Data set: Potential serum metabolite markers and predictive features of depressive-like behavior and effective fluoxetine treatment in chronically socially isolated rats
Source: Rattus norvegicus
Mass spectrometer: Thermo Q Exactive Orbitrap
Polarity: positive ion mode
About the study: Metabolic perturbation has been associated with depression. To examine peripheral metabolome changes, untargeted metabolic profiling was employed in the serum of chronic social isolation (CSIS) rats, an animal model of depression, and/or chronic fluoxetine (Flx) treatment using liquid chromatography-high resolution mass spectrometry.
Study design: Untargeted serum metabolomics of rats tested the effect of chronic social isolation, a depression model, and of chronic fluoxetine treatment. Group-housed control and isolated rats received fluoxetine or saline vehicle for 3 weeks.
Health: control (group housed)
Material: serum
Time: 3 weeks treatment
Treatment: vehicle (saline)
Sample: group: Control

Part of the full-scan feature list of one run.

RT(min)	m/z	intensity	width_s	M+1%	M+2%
13.97	442.636	7.2e4	13	-	-
13.97	166.061	7.1e4	13	-	-
13.97	131.081	6.7e4	23	-	-
13.97	521.341	6.4e4	23	-	-
13.97	101.071	6.2e4	26	-	-
13.97	352.320	6.0e4	83	-	-
13.97	786.598	5.1e4	215	-	-
13.97	392.105	4.1e4	20	-	-
13.97	196.126	3.4e4	102	-	-
13.97	71.013	3.4e4	123	-	-
13.97	129.138	3.2e4	46	-	-
13.97	128.082	3.2e4	146	-	-
13.97	118.122	3.0e4	165	-	-
13.97	162.058	2.7e4	155	-	-
13.97	112.039	2.4e4	83	-	-
14.03	132.102	1.6e6	129	-	-
14.03	258.121	9.4e5	20	-	-
14.03	130.159	4.8e5	53	13	-
14.03	76.039	2.8e5	307	-	-
14.03	213.159	2.8e5	13	-	-
14.03	83.068	1.2e5	20	-	-
14.03	328.320	8.2e4	53	-	-
14.03	238.086	8.1e4	645	-	-
14.03	810.596	5.8e4	30	70	-
14.03	380.015	3.9e4	23	-	-
14.03	133.063	3.4e4	20	-	-
14.03	139.123	2.7e4	59	-	-
14.03	201.102	2.5e4	66	-	-
14.03	169.042	2.4e4	43	-	-
14.03	137.998	2.1e4	46	-	-
14.08	64.016	1.7e6	73	-	-
14.08	231.170	5.9e5	20	-	-
14.08	348.066	7.5e4	23	-	-
14.19	60.045	2.2e5	17	-	-
14.19	147.112	6.0e4	16	-	-
14.19	92.110	2.7e4	142	-	-
14.19	518.320	2.5e4	23	-	-
14.25	123.040	7.3e5	20	-	-
14.25	60.056	4.4e5	59	-	-
14.25	70.065	1.9e5	40	-	-
14.25	239.069	1.1e5	10	-	-
14.25	229.165	5.4e4	13	-	-
14.25	254.149	3.7e4	17	-	-
14.25	68.049	2.4e4	30	-	-
14.25	256.175	2.1e4	142	-	-
14.30	115.086	6.9e4	17	-	-
14.30	83.041	5.0e4	40	-	-
14.30	152.032	3.3e4	83	-	-
14.30	155.974	3.1e4	139	-	-
14.36	81.042	4.3e4	40	-	-
14.36	111.009	2.9e4	96	-	-
14.36	75.063	2.2e4	122	-	-
14.36	384.346	1.8e4	36	-	-
14.36	239.138	1.7e4	20	-	-
14.41	165.028	1.8e4	23	-	-
14.41	298.186	1.7e4	33	-	-
14.47	229.129	1.1e6	17	9	-
14.47	296.127	1.6e5	13	-	-
14.47	83.052	6.5e4	79	-	-
14.47	202.107	2.2e4	59	-	-
14.47	138.066	2.0e4	72	-	-
14.47	241.028	1.8e4	30	-	-
14.52	187.144	4.6e5	13	-	-
14.52	104.070	3.3e5	26	-	-
14.52	94.045	3.1e5	76	-	-
14.52	110.008	1.9e5	86	-	-
14.52	133.133	1.7e5	16	-	-
14.52	142.122	7.4e4	53	-	-
14.52	227.175	6.9e4	13	-	-
14.52	253.199	6.0e4	13	-	-
14.52	124.043	4.3e4	56	-	-
14.52	94.547	3.1e4	92	-	-
14.52	136.048	2.9e4	66	-	-
14.52	163.086	1.7e4	43	-	-
14.52	188.091	1.7e4	23	-	-
14.58	64.016	1.1e6	92	-	-
14.58	164.067	7.6e5	89	6	14
14.58	206.077	1.8e5	96	11	-
14.58	169.045	1.2e5	96	-	-
14.58	141.051	8.5e4	99	-	-
14.58	100.079	2.3e4	23	-	-
14.58	134.081	1.7e4	106	-	-
14.63	192.061	1.2e6	92	3	13
14.63	130.159	4.6e5	20	-	-
14.63	141.113	4.0e5	30	-	-
14.63	82.048	2.6e5	76	-	-
14.63	170.041	1.5e5	89	-	-
14.63	265.015	1.0e5	59	27	29
14.63	114.558	9.7e4	73	-	-
14.63	165.067	8.1e4	86	-	-
14.63	95.044	5.7e4	43	-	-
14.63	189.073	5.1e4	102	-	-
14.63	184.056	3.9e4	76	-	-
14.63	296.965	2.9e4	66	-	-
14.63	112.006	2.8e4	89	-	-
14.63	272.944	1.9e4	43	-	-
14.69	123.040	1.1e6	30	9	13
14.69	114.066	7.9e5	93	-	-
14.69	152.036	7.2e5	83	9	-
14.69	180.086	4.2e5	13	-	-
14.69	162.076	2.5e5	20	-	-
14.69	172.108	1.1e5	13	-	-
14.69	203.140	5.4e4	23	-	-
14.69	151.030	5.3e4	86	-	-
14.69	82.013	3.9e4	63	-	-
14.69	322.186	3.5e4	13	-	-
14.69	168.025	2.5e4	49	-	-
14.69	201.990	2.4e4	53	-	-
14.69	413.265	2.3e4	106	-	-
14.69	197.040	2.3e4	76	-	-
14.69	309.041	2.3e4	76	-	-
14.69	197.054	2.1e4	23	-	-
14.69	277.200	1.7e4	26	-	-
14.69	214.253	1.7e4	46	-	-
14.69	184.045	1.7e4	33	-	-
14.74	199.119	2.2e5	13	-	-
14.74	255.133	2.1e5	36	13	-
14.74	193.062	1.3e5	76	-	-
14.74	211.067	3.7e4	89	-	-
14.74	208.075	3.0e4	72	-	-
14.74	183.061	2.6e4	59	-	-
14.74	167.998	2.1e4	40	-	-
14.74	73.532	2.0e4	53	-	-
14.74	92.037	2.0e4	59	-	-
14.74	109.071	1.7e4	50	-	-
14.79	198.123	5.7e5	13	-	-
14.79	220.105	2.6e5	13	-	-
14.79	60.045	2.3e5	59	-	-
14.79	154.134	1.8e5	13	-	-
14.79	124.024	8.5e4	82	-	-
14.79	212.139	6.1e4	30	-	-
14.79	177.996	3.9e4	86	-	-
14.79	96.057	2.1e4	96	-	-
14.79	168.051	1.9e4	20	-	-
14.79	225.071	1.9e4	36	-	-
14.79	196.004	1.7e4	26	-	-
14.85	260.160	4.0e5	20	9	-
14.85	266.185	9.1e4	16	-	-
14.85	168.065	3.3e4	139	-	-
14.85	182.032	2.1e4	53	-	-
14.85	191.154	1.8e4	33	-	-
14.85	151.061	1.8e4	30	-	-
14.90	130.159	4.8e5	36	-	-
14.90	141.113	3.8e5	50	-	-
14.90	225.132	2.1e5	13	-	-
14.90	166.051	2.0e5	86	-	-
14.90	70.065	1.9e5	13	-	-
14.90	124.089	1.5e5	16	-	-
14.90	204.147	1.4e5	13	-	-
14.90	158.128	9.6e4	13	-	-
14.90	211.056	4.9e4	86	-	-
14.90	151.041	4.2e4	86	-	-
14.90	94.545	4.1e4	89	-	-
14.90	284.330	4.0e4	132	-	-
14.90	151.040	2.9e4	66	-	-
14.90	172.038	2.4e4	56	-	-
14.90	238.081	2.2e4	53	-	-
14.96	884.705	1.6e5	13	-	-
14.96	254.094	8.6e4	241	-	-
14.96	884.955	7.3e4	13	-	-
14.96	404.174	6.0e4	13	-	-
14.96	133.063	3.0e4	63	-	-
14.96	75.055	2.2e4	132	-	-
14.96	128.019	2.1e4	43	-	-
15.01	217.154	7.5e4	13	-	-
15.01	250.177	5.4e4	102	-	-
15.07	248.983	3.0e4	96	-	-
15.07	222.148	2.3e4	49	-	-
15.12	197.103	4.8e5	13	8	-
15.12	60.056	3.6e5	26	-	-
15.12	276.155	1.9e5	17	-	-
15.12	211.119	1.3e5	16	-	-
15.12	219.085	1.2e5	13	-	-
15.12	110.071	8.4e4	17	-	-
15.12	206.114	7.6e4	17	-	-
15.12	152.081	2.9e4	20	-	-
15.12	117.102	1.8e4	73	-	-
15.18	223.051	2.0e4	69	-	-
15.29	225.123	4.5e5	17	14	-
15.29	216.145	3.7e5	17	-	-
15.29	317.181	3.2e5	17	9	-
15.29	279.685	2.8e5	17	30	-
15.29	108.576	2.0e5	10	-	-
15.29	223.074	1.3e5	13	-	-
15.29	239.138	1.0e5	13	-	-
15.29	83.052	7.2e4	20	-	-
15.29	288.118	4.8e4	13	-	-
15.29	122.060	2.6e4	50	-	-
15.29	198.004	2.5e4	135	-	-
15.29	165.028	1.8e4	66	-	-
15.35	143.118	6.9e5	13	-	-
15.35	196.153	6.5e5	13	-	-
15.35	210.121	3.3e5	13	-	-
15.35	241.030	2.5e5	13	-	-
15.35	249.045	1.3e5	13	-	-
15.35	285.119	8.5e4	17	-	-
15.35	245.037	8.2e4	17	-	-
15.35	232.103	7.9e4	13	-	-
15.35	155.081	3.1e4	241	-	-
15.35	133.063	2.1e4	20	-	-
